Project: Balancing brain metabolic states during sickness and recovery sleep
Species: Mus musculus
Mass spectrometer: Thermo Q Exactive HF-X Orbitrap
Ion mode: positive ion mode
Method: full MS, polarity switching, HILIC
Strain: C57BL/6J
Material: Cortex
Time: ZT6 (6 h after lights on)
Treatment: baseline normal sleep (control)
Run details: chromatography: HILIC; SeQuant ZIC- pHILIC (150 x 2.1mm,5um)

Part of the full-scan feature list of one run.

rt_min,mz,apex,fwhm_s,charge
8.09,274.0916,1.3e7,10,1
8.09,332.0945,6.7e6,12,1
8.13,122.0810,1.7e7,8,1
8.24,120.0654,9.6e6,3,-
8.26,104.0705,3.0e7,16,-
8.26,171.1126,7.8e6,36,-
8.36,126.0218,1.8e7,3,-
8.37,258.1098,3.5e7,4,-
8.39,126.0218,6.7e7,3,-
8.39,102.0549,1.3e7,6,1
8.41,212.0949,1.8e8,28,-
8.41,120.0654,1.1e8,11,1
8.41,214.0906,8.1e6,10,1
8.43,128.0175,1.2e7,4,-
8.45,104.1068,6.6e6,3,-
8.47,126.0218,3.7e8,4,-
8.50,167.0483,7.2e6,12,1
8.50,626.0794,6.8e6,15,1
8.52,143.0484,2.9e7,7,1
8.52,258.1011,1.3e7,7,1
8.54,126.0218,6.7e8,9,1
8.54,251.0363,6.6e7,9,1
8.54,127.0251,1.4e7,11,-
8.54,258.1451,1.1e7,9,1
8.54,258.0778,9.2e6,9,-
8.54,258.0984,6.7e6,4,-
8.56,259.1073,6.2e6,9,-
8.58,258.1097,2.6e9,10,1
8.58,104.1068,5.3e7,9,1
8.58,362.0831,2.2e7,10,1
8.58,284.1060,1.3e7,9,1
8.58,262.1024,1.1e7,7,2
8.58,124.9998,7.3e6,7,-
8.60,184.0732,2.1e7,9,1
8.67,90.0549,5.5e7,4,-
8.67,132.0716,1.2e7,13,-
8.69,132.0887,4.6e7,9,-
8.69,132.0704,8.2e6,11,-
8.71,132.1041,6.3e6,13,-
8.73,133.0797,2.8e8,4,1
8.73,132.0733,3.6e7,7,-
8.73,132.0825,6.9e6,8,-
8.75,132.0739,4.3e7,8,-
8.75,132.0864,1.1e7,13,-
8.75,132.0666,6.9e6,8,-
8.76,263.1458,1.1e8,8,1
8.76,133.0736,7.5e7,11,-
8.76,132.0642,4.8e7,9,1
8.76,114.0661,2.8e7,13,1
8.76,132.0677,1.2e7,10,-
8.76,132.0839,1.1e7,6,-
8.78,348.0697,2.0e8,12,1
8.78,132.0795,5.9e7,9,1
8.78,132.0790,4.5e7,15,-
8.78,132.0891,3.4e7,10,1
8.78,132.0813,1.2e7,11,-
8.80,133.0798,3.0e8,12,1
8.80,132.0888,4.7e7,8,1
8.80,132.0632,2.0e7,10,-
8.80,136.0616,8.4e6,13,-
8.80,695.1323,6.5e6,10,1
8.84,132.0649,2.9e7,7,-
8.86,132.0892,2.9e7,6,-
8.86,132.0803,2.7e7,11,-
8.88,129.0658,8.0e7,7,1
8.88,84.0443,1.1e7,3,-
8.88,217.1293,7.5e6,8,1
8.90,130.0498,1.4e8,3,-
8.91,308.0905,3.2e8,11,1
8.93,664.1153,3.1e7,10,1
8.95,332.5613,3.5e7,8,2
8.95,147.0896,7.9e6,4,-
8.97,130.0498,8.0e8,6,-
8.97,148.0796,1.1e8,7,1
8.97,102.0549,9.6e6,4,-
8.99,84.0443,1.5e8,4,-
8.99,147.0726,1.4e7,7,-
9.01,148.0793,1.2e8,8,1
9.01,147.0615,1.5e7,6,-
9.01,147.0797,1.4e7,10,1
9.01,149.0635,1.0e7,3,-
9.01,293.1450,6.9e6,8,1
9.03,130.0498,9.0e8,8,1
9.03,84.0443,1.8e8,9,1
9.03,131.0531,5.2e7,10,1
9.03,147.0904,1.5e7,8,1
9.04,130.0499,8.4e8,4,1
9.04,104.0705,4.9e7,3,-
9.04,147.0784,2.7e7,4,-
9.04,147.0804,1.5e7,8,-
9.04,147.0916,1.1e7,10,1
9.06,148.0602,8.1e8,4,1
9.06,101.0709,1.6e7,7,1
9.06,147.0730,1.4e7,8,-
9.06,87.0440,1.4e7,3,-
9.06,147.0623,1.2e7,6,1
9.06,154.0741,8.6e6,4,-
9.06,190.0708,7.4e6,8,-
9.08,84.0443,1.6e8,4,1
9.08,212.0949,8.2e7,17,-
9.08,86.0599,3.3e7,3,-
9.08,102.0549,3.3e7,7,1
9.10,360.1494,5.9e7,10,1
9.10,87.0440,5.9e7,4,-
9.10,127.0389,9.6e6,10,1
9.10,85.0283,8.6e6,9,-
9.10,97.0284,8.1e6,9,1
9.12,148.0603,8.6e8,8,1
9.12,490.1759,4.0e7,8,1
9.12,102.0549,2.7e7,9,1
9.12,158.1538,1.2e7,6,-
9.14,365.1048,9.2e6,10,1
9.16,104.0705,7.4e8,6,1
9.16,212.0949,7.4e7,10,-
9.16,69.0334,1.0e7,6,1
9.16,148.0627,9.2e6,9,-
9.17,87.0440,9.2e7,9,1
9.17,105.0738,3.5e7,9,1
9.17,446.1861,9.5e6,8,1
9.19,86.0600,1.1e8,7,1
9.19,69.0335,1.1e7,9,1
9.19,104.0623,6.2e6,6,-
9.21,104.0791,5.9e6,7,-
9.23,176.1028,7.5e6,8,1
9.23,367.1387,6.8e6,7,1
9.25,104.0705,7.5e8,7,1
9.25,134.0447,7.3e7,3,1
9.25,158.1538,3.5e7,17,1
9.27,184.0732,7.7e8,8,1
9.27,177.0585,4.0e7,4,1
9.27,146.1175,3.1e7,7,1
9.27,88.0392,2.5e7,3,-
9.27,180.0686,6.4e6,4,-
9.29,134.0447,3.7e8,9,1
9.29,216.0630,4.1e7,3,-
9.29,106.0498,2.3e7,3,-
9.29,116.0341,9.2e6,4,-
9.30,262.0502,7.8e6,35,1
9.30,118.0861,6.4e6,41,-
9.34,176.0552,8.5e8,7,1
9.34,158.0447,1.6e8,10,1
9.34,216.0629,7.4e7,7,1
9.34,88.0392,5.8e7,7,1
9.34,116.0341,1.4e7,6,1
9.34,180.0686,9.6e6,7,-
9.34,281.0974,9.5e6,9,1
9.34,74.0235,8.4e6,4,-
9.36,106.0498,6.7e7,6,1
9.36,309.0923,1.6e7,9,1
9.36,198.0371,1.2e7,8,1
9.36,139.0551,8.6e6,9,-
9.38,134.0446,3.6e8,8,1
9.38,76.0392,9.4e6,7,-
9.38,110.0569,7.4e6,8,-
9.40,227.1135,2.9e7,8,1
9.42,106.0497,5.2e7,4,-
9.42,194.0844,6.2e6,9,-
9.43,212.0949,9.4e7,28,-
9.43,118.0609,1.3e7,3,-
9.43,149.0232,6.4e6,29,-
9.45,173.0209,9.2e6,4,1
9.47,106.0498,2.3e7,4,-
9.47,176.1027,7.7e6,3,-
9.49,118.0610,2.2e7,6,1
9.49,104.0705,1.8e7,12,-
9.49,149.0232,6.9e6,18,-
9.51,98.9841,7.2e6,4,-
9.53,130.0498,2.1e7,16,-
9.53,106.0498,6.2e6,6,-
9.55,176.1028,3.0e7,8,1
9.55,194.0844,6.2e6,28,-
9.57,276.1187,2.7e7,9,1
9.57,325.0426,1.4e7,8,1
9.57,489.1139,1.4e7,9,1
9.58,118.0861,7.4e6,13,-
9.64,560.0781,1.9e7,8,1
9.68,241.1292,5.4e7,9,1
9.68,165.0879,2.4e7,37,-
9.68,110.0712,1.5e7,9,1
9.68,114.0913,9.7e6,29,-
9.68,118.0861,7.0e6,7,-
9.72,104.0705,1.2e7,18,-
9.73,232.1289,9.2e6,5,-
9.73,249.0450,8.6e6,6,1
9.75,212.0431,8.6e6,7,1
9.79,184.0732,3.6e7,17,-
9.79,232.1289,1.3e7,5,1
9.79,137.0457,6.8e6,3,-
9.79,118.0861,6.8e6,21,-
9.83,428.0360,2.7e7,8,1
9.85,349.0538,2.1e7,8,1
9.87,212.0949,9.4e7,204,-
9.87,142.0263,3.4e7,5,1
9.87,137.0457,1.8e7,7,1
9.87,490.0727,1.1e7,7,1
9.88,399.1439,1.5e7,8,1
9.92,104.0705,9.6e6,7,-
9.92,213.0982,7.0e6,118,-
9.94,142.0262,6.9e7,8,1
9.94,283.0450,1.7e7,9,1
